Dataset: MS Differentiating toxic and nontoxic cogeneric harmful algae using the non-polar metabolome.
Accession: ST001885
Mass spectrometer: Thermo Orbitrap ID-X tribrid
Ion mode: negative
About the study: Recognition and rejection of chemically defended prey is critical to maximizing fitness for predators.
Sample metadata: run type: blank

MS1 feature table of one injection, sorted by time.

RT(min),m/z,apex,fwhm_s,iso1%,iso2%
6.47,212.998,4.6e4,3,-,-
6.47,609.054,4.5e4,4,-,-
6.47,517.031,4.3e4,9,-,-
6.47,409.010,4.2e4,21,-,-
6.47,1373.301,4.2e4,3,-,-
6.47,791.051,4.1e4,13,-,-
6.47,362.988,4.0e4,18,-,-
6.47,811.021,4.0e4,5,-,-
6.48,351.008,7.8e4,7,-,-
6.48,286.993,6.3e4,61,-,-
6.48,218.988,6.2e4,2,-,-
6.48,777.036,4.6e4,17,-,-
6.48,331.002,4.4e4,16,-,-
6.48,787.040,4.4e4,11,-,-
6.48,603.026,4.2e4,4,-,-
6.49,241.011,1.0e5,9,-,-
6.49,1498.309,5.9e4,4,-,-
6.49,1495.310,4.9e4,4,144,-
6.49,156.981,4.7e4,20,-,-
6.49,477.018,4.4e4,11,-,-
6.49,461.023,4.3e4,16,-,-
6.49,399.006,4.1e4,31,-,-
6.50,401.005,8.9e4,7,-,-
6.50,631.020,6.0e4,23,-,-
6.50,232.985,5.9e4,26,-,-
6.50,319.000,5.5e4,7,-,-
6.50,386.989,5.4e4,38,-,-
6.50,380.999,5.4e4,9,-,-
6.50,365.024,5.3e4,13,-,-
6.50,665.514,5.2e4,3,-,-
6.50,577.047,4.7e4,9,-,-
6.50,719.014,4.3e4,32,-,-
6.50,691.021,4.0e4,18,-,-
6.51,1052.036,9.5e4,3,79,-
6.51,335.013,9.0e4,53,-,-
6.51,305.023,7.9e4,7,-,-
6.51,383.014,6.8e4,34,-,-
6.51,637.010,6.2e4,21,-,-
6.51,677.042,6.1e4,33,-,-
6.51,339.007,5.5e4,7,-,-
6.51,647.534,5.3e4,8,-,-
6.51,317.003,5.1e4,77,-,-
6.51,629.060,4.7e4,7,-,-
6.51,547.002,4.4e4,4,-,-
6.52,569.518,8.4e4,4,-,-
6.52,715.039,6.8e4,91,-,-
6.52,513.036,6.7e4,55,-,-
6.52,481.030,6.2e4,51,-,-
6.52,521.006,4.8e4,10,-,-
6.52,793.067,4.7e4,13,-,-
6.52,585.017,4.6e4,10,-,-
6.52,827.033,4.5e4,11,-,-
6.52,829.049,4.3e4,32,-,-
6.52,442.996,4.0e4,5,-,-
6.53,242.987,7.8e4,75,-,-
6.53,675.666,6.9e4,6,52,-
6.53,427.001,4.9e4,22,-,-
6.53,503.015,4.5e4,6,-,-
6.53,363.007,4.1e4,9,-,-
6.54,527.016,5.3e4,21,-,-
6.54,262.995,5.2e4,9,-,-
6.54,711.064,4.8e4,16,-,-
6.54,847.039,4.7e4,7,-,-
6.55,218.989,9.1e4,7,-,-
6.56,1412.338,1.0e5,4,100,100
6.56,1508.344,7.6e4,3,-,-
6.56,339.008,6.6e4,4,-,-
6.56,1099.273,5.5e4,2,94,-
6.56,387.097,5.3e4,3,-,-
6.56,240.060,5.1e4,2,-,-
6.56,723.027,4.6e4,9,-,-
6.56,657.055,4.5e4,20,-,-
6.57,336.993,6.2e4,20,-,-
6.57,727.039,4.4e4,21,-,-
6.57,206.989,4.3e4,65,-,-
6.57,439.002,4.1e4,27,-,-
6.58,356.998,5.8e4,5,-,-
6.58,380.999,4.6e4,33,-,-
6.58,725.024,4.3e4,4,-,-
6.59,388.985,4.3e4,40,-,-
6.59,755.034,4.2e4,7,-,-
6.59,395.015,4.1e4,18,-,-
6.59,435.027,4.0e4,4,-,-
6.60,673.030,4.9e4,6,-,-
6.60,367.001,4.6e4,8,-,-
6.60,392.999,4.1e4,39,-,-
6.60,463.023,4.1e4,6,-,-
6.60,617.004,4.0e4,4,-,-
6.61,204.989,1.2e5,70,-,-
6.61,675.046,6.0e4,61,-,-
6.61,569.518,5.7e4,3,-,-
6.61,421.011,4.9e4,31,-,-
6.61,573.036,4.6e4,5,-,-
6.61,298.996,4.6e4,8,-,-
6.61,212.998,4.1e4,7,-,-
6.62,733.029,6.1e4,74,-,-
6.62,725.043,5.7e4,19,-,-
6.62,809.042,4.8e4,12,-,-
6.62,226.979,4.7e4,17,-,-
6.62,188.998,4.6e4,19,-,-
6.62,671.034,4.5e4,15,-,-
6.62,617.024,4.2e4,27,-,-
6.62,470.989,4.2e4,4,-,-
6.62,481.013,4.1e4,16,-,-
6.63,339.007,6.2e4,4,-,-
6.63,346.993,4.4e4,3,-,-
6.63,287.013,4.3e4,12,-,-
6.63,319.001,4.2e4,14,-,-
6.63,281.006,4.1e4,5,-,-
6.64,262.995,6.4e4,6,-,-
6.64,659.014,5.0e4,13,-,-
6.64,677.025,4.4e4,12,-,-
6.64,593.082,4.2e4,2,-,-
6.64,893.062,4.1e4,8,-,-
6.65,1570.331,5.9e4,3,-,-
6.65,316.986,4.7e4,12,-,-
6.65,685.562,4.2e4,2,-,-
6.66,1523.340,7.9e4,3,107,-
6.66,331.002,4.6e4,4,-,-
6.67,767.053,4.4e4,12,-,-
6.67,513.020,4.0e4,11,-,-
6.68,1075.714,1.2e5,3,74,-
6.68,418.996,6.5e4,79,-,-
6.68,344.979,4.6e4,6,-,-
6.68,511.021,4.3e4,10,-,-
6.69,368.998,7.1e4,3,-,-
6.69,1486.358,9.8e4,3,94,-
6.69,331.002,5.0e4,11,-,-
6.69,1173.292,5.0e4,3,-,-
6.69,1175.291,4.7e4,2,-,-
6.69,365.024,4.5e4,5,-,-
6.69,661.067,4.5e4,28,-,-
6.69,1366.980,4.4e4,48,-,-
6.69,719.014,4.3e4,35,-,-
6.70,1581.362,6.5e4,2,118,-
6.70,314.078,5.4e4,3,-,-
6.70,240.060,5.3e4,2,-,-
6.70,339.007,5.1e4,5,-,-
6.70,575.015,4.1e4,6,-,-
6.71,389.005,6.4e4,141,-,-
6.71,176.998,6.2e4,26,-,-
6.71,471.009,5.0e4,12,-,-
6.71,354.999,4.8e4,43,-,-
6.71,613.012,4.5e4,15,-,-
6.71,453.018,4.4e4,28,-,-
6.72,218.989,8.5e4,9,-,-
6.72,230.986,7.8e4,53,-,-
6.72,729.018,5.3e4,76,-,-
6.72,572.997,4.6e4,13,-,-
6.72,857.043,4.0e4,13,-,-
6.73,173.435,6.7e4,34,-,-
6.73,356.998,6.5e4,8,-,-
6.73,296.997,5.3e4,41,-,-
6.73,575.052,4.9e4,11,-,-
6.73,485.025,4.8e4,44,-,-
6.73,795.027,4.7e4,3,-,-
6.73,514.894,4.4e4,7,-,-
6.73,745.030,4.3e4,27,-,-
6.73,245.002,4.3e4,55,-,-
6.73,559.040,4.3e4,10,-,-
6.73,379.020,4.2e4,30,-,-
6.73,711.064,4.0e4,4,-,-
6.74,569.022,9.9e4,50,-,-
6.74,515.016,9.6e4,17,-,-
6.74,326.988,8.8e4,58,-,-
6.74,413.005,6.9e4,52,-,-
6.74,336.993,6.0e4,9,-,-
6.74,641.024,5.6e4,11,-,-
6.74,797.042,5.5e4,18,-,-
6.74,631.040,4.8e4,22,-,-
6.74,406.996,4.3e4,22,-,-
6.75,615.008,6.5e4,55,-,-
6.75,765.036,5.5e4,63,-,-
6.75,559.020,5.3e4,75,-,-
6.75,1466.974,5.2e4,76,-,-
6.75,657.055,4.9e4,41,-,-
6.75,298.996,4.7e4,9,-,-
6.75,761.061,4.6e4,29,-,-
6.76,351.008,7.4e4,12,-,-
6.76,741.055,4.8e4,12,-,-
6.76,316.986,4.6e4,3,-,-
6.76,359.013,4.1e4,12,-,-
6.76,681.037,4.0e4,8,-,-
6.77,527.448,1.1e5,3,-,-
6.77,356.998,5.6e4,7,-,-
6.77,477.018,5.5e4,23,-,-
6.77,659.071,5.5e4,16,-,-
6.77,266.987,4.7e4,57,-,-
6.77,513.000,4.3e4,13,-,-
6.77,362.988,4.2e4,8,-,-
6.77,601.012,4.1e4,35,-,-
6.77,805.031,4.1e4,14,-,-
6.78,807.046,5.5e4,127,-,-
6.78,324.991,5.0e4,5,-,-
6.78,223.000,4.8e4,14,-,-
6.78,847.039,4.8e4,7,-,-
6.78,207.051,4.6e4,8,-,-
6.78,547.003,4.5e4,5,-,-
6.78,488.999,4.2e4,11,-,-
6.79,1569.383,1.1e5,3,109,-
6.79,875.761,8.1e4,4,79,-
6.79,1560.376,8.0e4,2,107,-
6.79,262.995,6.6e4,6,-,-
6.79,591.027,5.0e4,26,-,-
6.79,182.988,4.2e4,4,-,-
6.79,277.011,4.1e4,18,-,-
6.79,421.011,4.1e4,4,-,-
6.80,265.011,4.1e4,61,-,-
6.81,743.033,5.0e4,6,-,-
6.82,368.999,7.4e4,9,-,-
6.82,697.048,6.9e4,48,-,-
6.82,262.995,5.4e4,4,-,-
6.82,629.060,5.3e4,77,-,-
6.82,541.032,5.2e4,13,-,-
6.82,344.997,5.1e4,35,-,-
6.82,495.009,5.1e4,85,-,-
6.82,503.015,4.9e4,95,-,-
6.82,595.002,4.5e4,26,-,-
6.82,723.027,4.0e4,7,-,-
6.82,376.985,8.5e4,8,-,-
6.82,431.033,7.0e4,18,-,-
6.82,693.036,6.2e4,38,-,-
6.82,545.006,5.9e4,24,-,-
6.82,367.019,5.6e4,64,-,-
6.82,641.060,5.3e4,14,-,-
6.82,420.992,5.0e4,69,-,-
6.82,223.020,4.7e4,6,-,-
6.82,287.013,4.7e4,11,-,-
6.82,376.903,4.7e4,20,-,-
6.82,697.011,4.5e4,32,-,-
6.82,337.009,4.4e4,47,-,-
6.82,463.039,4.2e4,5,-,-
6.83,753.531,9.7e4,3,-,-
6.83,337.029,9.5e4,16,-,-
6.83,501.036,8.5e4,59,-,-
6.83,665.042,8.5e4,13,-,-
6.83,345.104,8.2e4,7,-,-
6.83,297.047,8.1e4,7,-,-
6.83,555.007,8.1e4,14,-,-
6.83,344.979,8.0e4,19,-,-
6.83,1673.376,7.3e4,4,-,-
6.83,396.891,6.7e4,5,-,-
6.83,319.002,6.3e4,13,-,-
6.83,1591.373,6.1e4,3,-,-
6.83,363.008,5.8e4,12,-,-
6.83,294.982,5.2e4,118,-,-
6.83,645.055,5.0e4,47,-,-
6.83,1247.311,4.9e4,5,-,-
6.83,341.145,4.9e4,8,-,-
6.83,783.027,4.3e4,14,-,-
6.83,617.024,4.3e4,16,-,-
6.83,319.038,4.1e4,14,-,-
6.84,717.713,1.0e5,3,-,-
6.84,446.906,7.6e4,7,-,-
6.84,233.005,7.5e4,23,-,-
6.84,529.031,7.1e4,16,-,-
6.84,615.045,6.7e4,84,-,-
6.84,563.032,6.4e4,21,-,-
6.84,362.969,6.4e4,3,-,-
6.84,629.024,6.2e4,42,-,-
6.84,433.048,6.1e4,32,-,-
6.84,1678.372,6.1e4,3,-,-
6.84,597.054,6.0e4,53,-,-
6.84,479.034,5.9e4,19,-,-
6.84,599.013,5.9e4,63,-,-
6.84,627.045,5.3e4,31,-,-
6.84,330.963,5.3e4,5,-,-
6.84,271.002,5.2e4,39,-,-
6.84,346.993,4.8e4,11,-,-
6.84,1680.370,4.5e4,4,-,-
6.84,621.037,4.4e4,4,-,-
6.84,787.040,4.4e4,18,-,-
6.84,643.059,4.2e4,11,-,-
6.85,817.719,1.2e5,3,-,-
6.85,378.918,1.1e5,4,-,-
6.85,818.723,1.0e5,3,-,-
6.85,240.060,8.0e4,6,-,-
6.85,579.027,7.7e4,38,-,-
6.85,593.082,7.0e4,4,-,-
6.85,501.000,6.8e4,28,-,-
6.85,511.041,6.8e4,40,-,-
6.85,583.002,6.8e4,15,-,-
6.85,242.944,6.6e4,8,-,-
6.85,447.008,6.5e4,23,-,-
6.85,701.023,6.4e4,21,-,-
6.85,394.976,5.4e4,4,-,-
6.85,329.901,5.3e4,3,-,-
6.85,224.996,5.2e4,55,-,-
6.85,545.043,5.0e4,78,-,-
6.85,595.021,4.9e4,16,-,-
6.85,479.014,4.9e4,36,-,-
6.85,281.006,4.6e4,20,-,-
6.85,775.040,4.6e4,24,-,-
6.85,439.002,4.6e4,18,-,-
6.85,739.059,4.6e4,3,-,-
6.85,951.235,4.4e4,3,-,-
6.85,241.057,4.4e4,5,-,-
6.85,235.000,4.4e4,16,-,-
6.85,397.030,4.3e4,13,-,-
6.85,321.017,4.3e4,8,-,-
6.85,561.016,4.2e4,19,-,-
6.85,458.989,4.2e4,33,-,-
6.85,550.997,4.1e4,33,-,-
6.85,691.057,4.0e4,11,-,-
6.86,505.011,1.2e5,52,-,-
6.86,397.889,1.2e5,4,-,-
6.86,300.992,9.9e4,80,-,-
6.86,419.032,9.5e4,48,-,-
6.86,173.435,9.2e4,11,-,-
6.86,467.014,9.0e4,21,-,-
6.86,551.034,8.4e4,71,-,-
6.86,417.017,8.1e4,48,-,-
6.86,711.027,7.6e4,19,-,-
6.86,369.035,7.6e4,12,-,-
6.86,485.005,7.4e4,10,-,-
6.86,312.973,7.4e4,4,-,-
6.86,315.075,7.1e4,6,-,-
6.86,1634.395,6.9e4,3,-,-
6.86,543.047,6.8e4,7,-,-
6.86,365.004,6.6e4,54,-,-
6.86,547.059,6.6e4,23,-,-
6.86,280.967,6.2e4,3,-,-
6.86,236.979,6.1e4,56,-,-
6.86,319.001,6.0e4,8,-,-
6.86,709.048,5.9e4,48,-,-
6.86,365.024,5.9e4,32,-,-
6.86,310.931,5.8e4,6,-,-
6.86,426.982,5.7e4,7,-,-
6.86,224.028,5.5e4,7,-,-
6.86,625.049,5.4e4,43,-,-
6.86,1025.254,5.2e4,2,97,-
6.86,511.021,4.8e4,7,-,-
6.86,623.033,4.3e4,9,-,-
6.86,579.007,4.3e4,10,-,-
6.86,189.008,4.3e4,19,-,-
6.86,771.065,4.2e4,9,-,-
6.86,409.010,4.1e4,9,-,-
6.87,619.019,9.5e4,61,-,-
6.87,433.012,8.4e4,36,-,-
6.87,449.023,8.2e4,33,-,-
6.87,561.036,7.2e4,22,-,-
6.87,643.039,7.1e4,62,-,-
6.87,613.029,7.1e4,32,-,-
6.87,236.996,7.1e4,26,-,-
6.87,549.018,6.8e4,42,-,-
6.87,497.025,6.7e4,53,-,-
6.87,611.033,6.7e4,51,-,-
6.87,645.035,6.3e4,31,-,-
6.87,747.045,5.8e4,71,-,-
6.87,361.009,5.8e4,57,-,-
6.87,262.994,5.7e4,8,-,-
6.87,647.014,5.7e4,181,-,-
6.87,751.020,5.7e4,56,-,-
6.87,429.037,5.5e4,33,-,-
6.87,711.064,5.3e4,18,-,-
6.87,577.011,5.3e4,109,-,-
6.87,294.950,5.3e4,4,-,-
6.87,593.042,5.0e4,28,-,-
6.87,777.036,5.0e4,5,-,-
6.87,267.007,4.9e4,29,-,-
6.87,347.013,4.9e4,38,-,-
6.87,399.006,4.8e4,53,-,-
6.87,743.070,4.4e4,6,-,-
6.87,286.996,4.1e4,3,-,-
6.88,1731.384,1.1e5,3,161,-
6.88,483.009,8.9e4,55,-,-
6.88,401.005,8.8e4,23,-,-
6.88,186.999,7.9e4,8,-,-
6.88,1643.402,7.8e4,3,124,-
6.88,430.996,6.0e4,48,-,-
6.88,295.001,6.0e4,26,-,-
6.88,162.982,5.4e4,35,-,-
6.88,401.042,5.2e4,16,-,-
6.88,298.996,4.8e4,11,-,-
6.88,374.989,4.8e4,45,-,-
6.88,413.092,4.8e4,7,-,-
6.88,197.003,4.4e4,4,-,-
6.88,297.017,4.2e4,6,-,-
6.88,659.014,4.1e4,9,-,-
6.89,368.999,8.3e4,3,-,-
6.89,547.022,7.0e4,67,-,-
6.89,247.000,6.9e4,7,-,-
6.89,394.995,6.0e4,36,-,-
6.89,515.052,5.8e4,37,-,-
6.89,500.854,5.5e4,10,-,-
6.89,595.038,4.8e4,4,-,-
6.89,411.026,4.4e4,7,-,-
6.89,212.998,4.1e4,7,-,-
6.90,415.021,8.9e4,22,-,-
6.90,339.008,7.9e4,3,-,-
6.90,356.998,5.9e4,4,-,-
6.90,351.008,5.8e4,3,-,-
6.90,729.054,5.6e4,61,-,-
6.90,316.986,5.1e4,60,-,-
6.90,481.013,5.0e4,4,-,-
6.90,609.017,5.0e4,42,-,-
6.90,709.011,4.4e4,9,-,-
6.90,617.004,4.3e4,6,-,-
6.91,276.992,1.2e5,79,-,-
6.91,252.991,5.0e4,41,-,-
